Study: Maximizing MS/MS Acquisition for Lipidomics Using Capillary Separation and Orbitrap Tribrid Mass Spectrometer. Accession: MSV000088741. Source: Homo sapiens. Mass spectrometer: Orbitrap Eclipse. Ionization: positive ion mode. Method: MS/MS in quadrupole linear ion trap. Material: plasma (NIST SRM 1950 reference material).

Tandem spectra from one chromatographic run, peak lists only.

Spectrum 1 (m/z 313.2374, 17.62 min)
55.008, 49; 57.048, 583; 67.077, 55; 69.050, 86; 71.053, 298;
81.104, 121; 85.109, 197; 89.090, 30; 91.076, 999; 95.113, 181;
97.123, 77; 99.069, 37; 103.092, 22; 109.066, 94; 111.134, 24;
123.090, 52; 148.937, 458; 225.055, 21; 239.255, 42; 257.268, 76

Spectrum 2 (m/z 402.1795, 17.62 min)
72.956, 171; 95.088, 168; 99.088, 999; 99.923, 398; 109.140, 149;
123.020, 144; 148.993, 256; 166.901, 178; 171.121, 581; 185.093, 178;
220.953, 216; 222.040, 360; 225.111, 685; 226.021, 830; 227.035, 145;
239.050, 283; 240.045, 419; 290.939, 158; 296.069, 590; 300.075, 189;
347.171, 404; 385.237, 305

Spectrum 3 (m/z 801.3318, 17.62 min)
81.072, 56; 95.104, 60; 96.069, 33; 96.992, 42; 121.113, 25;
123.023, 42; 137.020, 21; 168.039, 21; 184.102, 39; 206.173, 27;
267.312, 114; 268.287, 119; 280.201, 999; 280.711, 25; 281.255, 125;
288.220, 56; 306.261, 468; 310.306, 28; 311.308, 39; 324.352, 189;
784.208, 44

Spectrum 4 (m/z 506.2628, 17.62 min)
74.084, 423; 85.002, 160; 86.052, 767; 97.016, 157; 104.067, 462;
123.011, 250; 141.110, 151; 184.030, 999; 202.167, 218; 218.970, 243;
234.874, 332; 236.920, 222; 252.807, 244; 270.831, 292; 284.968, 199;
301.140, 173; 433.304, 176; 447.249, 429; 453.050, 226; 471.198, 896;
488.339, 311; 489.245, 433

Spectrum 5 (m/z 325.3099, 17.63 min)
54.918, 286; 56.953, 999; 69.041, 511; 74.993, 195; 81.011, 610;
83.073, 616; 85.084, 451; 92.971, 197; 95.010, 607; 109.077, 729;
111.020, 248; 113.058, 184; 135.119, 283; 137.091, 215; 144.998, 238;
149.007, 175; 227.956, 298; 265.160, 194; 269.174, 738; 283.028, 204;
289.249, 175; 307.269, 633

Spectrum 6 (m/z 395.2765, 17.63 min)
56.949, 67; 68.918, 50; 81.014, 60; 83.070, 53; 95.039, 97;
97.058, 73; 109.126, 82; 121.008, 73; 123.019, 48; 133.022, 35;
135.136, 51; 137.154, 52; 148.967, 36; 165.094, 58; 167.094, 35;
225.075, 33; 283.075, 66; 335.316, 34; 339.240, 250; 359.327, 93;
377.296, 204; 395.280, 999

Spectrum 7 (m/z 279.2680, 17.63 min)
56.967, 146; 58.937, 23; 87.080, 28; 95.049, 34; 109.121, 20;
149.048, 999; 233.124, 25

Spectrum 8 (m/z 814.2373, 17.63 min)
184.094, 999; 207.266, 161; 239.200, 185; 264.084, 133; 275.268, 205;
322.353, 132; 355.096, 114; 435.027, 131; 565.237, 113; 585.134, 198;
597.964, 329; 599.203, 148; 612.044, 226; 633.846, 117; 656.185, 187;
700.069, 467; 712.375, 136; 726.086, 157; 754.228, 138; 755.486, 117;
768.159, 822; 768.616, 120

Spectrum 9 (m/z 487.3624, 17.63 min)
56.987, 115; 69.039, 126; 74.068, 579; 95.121, 183; 109.084, 162;
119.104, 999; 131.047, 113; 135.077, 142; 174.214, 343; 175.176, 235;
215.215, 115; 229.166, 141; 299.065, 147; 337.139, 113; 340.227, 108;
346.306, 112; 347.265, 802; 355.433, 169; 376.211, 128; 432.291, 223;
453.267, 254; 470.041, 136

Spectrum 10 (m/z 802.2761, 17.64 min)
68.944, 30; 81.083, 56; 85.071, 28; 94.988, 47; 96.052, 35;
97.098, 31; 109.070, 72; 121.056, 31; 123.070, 58; 133.117, 28;
154.082, 40; 184.065, 48; 196.205, 38; 263.223, 94; 267.306, 52;
268.214, 59; 280.329, 999; 281.240, 143; 288.160, 39; 306.265, 433;
324.324, 202; 784.177, 28

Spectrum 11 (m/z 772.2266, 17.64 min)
124.078, 240; 149.080, 440; 184.132, 606; 221.108, 595; 225.121, 637;
239.198, 808; 294.241, 999; 295.070, 230; 298.947, 262; 368.998, 303;
556.836, 285; 557.355, 218; 569.962, 325; 584.137, 349; 598.005, 394;
612.123, 598; 626.102, 275; 653.979, 319; 668.288, 334; 682.222, 419;
725.099, 453; 754.228, 416

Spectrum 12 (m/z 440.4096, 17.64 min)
56.994, 36; 61.968, 80; 68.981, 51; 85.048, 85; 94.998, 98;
102.129, 62; 109.065, 34; 123.068, 71; 133.035, 32; 183.999, 65;
202.109, 48; 273.232, 36; 283.243, 289; 300.250, 228; 340.377, 999;
347.230, 49; 380.142, 90; 384.261, 71; 387.249, 43; 404.422, 91;
405.384, 442; 422.370, 65
